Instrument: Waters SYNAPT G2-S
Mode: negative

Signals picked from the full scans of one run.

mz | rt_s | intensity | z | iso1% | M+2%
299.056 | 394 | 1.1e3 | - | - | -
371.208 | 394 | 1.0e3 | - | - | -
213.022 | 394 | 7.9e2 | - | - | -
242.140 | 394 | 6.3e2 | - | - | -
164.071 | 394 | 4.8e2 | - | - | -
957.508 | 394 | 4.6e2 | - | - | -
315.183 | 394 | 3.8e2 | - | - | -
279.159 | 394 | 3.8e2 | - | - | -
181.123 | 394 | 3.7e2 | - | - | -
501.230 | 394 | 3.0e2 | - | - | -
525.237 | 394 | 2.8e2 | - | - | -
403.234 | 395 | 3.0e3 | - | - | -
239.166 | 395 | 1.6e3 | - | - | -
333.149 | 395 | 1.0e3 | - | - | -
327.109 | 395 | 1.0e3 | - | - | -
403.197 | 395 | 9.6e2 | - | - | -
421.190 | 395 | 7.5e2 | - | - | -
237.110 | 395 | 7.1e2 | - | - | -
367.050 | 395 | 5.1e2 | - | - | -
237.149 | 395 | 4.3e2 | - | - | -
435.251 | 395 | 4.1e2 | - | - | -
310.167 | 395 | 3.9e2 | - | - | -
311.152 | 395 | 3.6e2 | - | - | -
197.119 | 395 | 3.4e2 | - | - | -
455.191 | 396 | 1.7e3 | - | - | -
346.170 | 396 | 1.7e3 | 1 | 27 | -
275.005 | 396 | 1.5e3 | - | - | -
283.119 | 396 | 1.5e3 | - | - | -
283.061 | 396 | 1.3e3 | - | - | -
507.155 | 396 | 1.1e3 | - | - | -
362.071 | 396 | 9.0e2 | - | - | -
288.091 | 396 | 7.6e2 | - | - | -
388.182 | 396 | 4.5e2 | - | - | -
183.139 | 397 | 4.8e3 | - | - | -
273.077 | 397 | 2.5e3 | 1 | 15 | -
199.134 | 397 | 1.7e3 | - | - | -
425.183 | 397 | 1.6e3 | - | - | -
331.141 | 397 | 1.2e3 | - | - | -
513.072 | 397 | 1.2e3 | - | - | -
162.023 | 397 | 1.1e3 | - | - | -
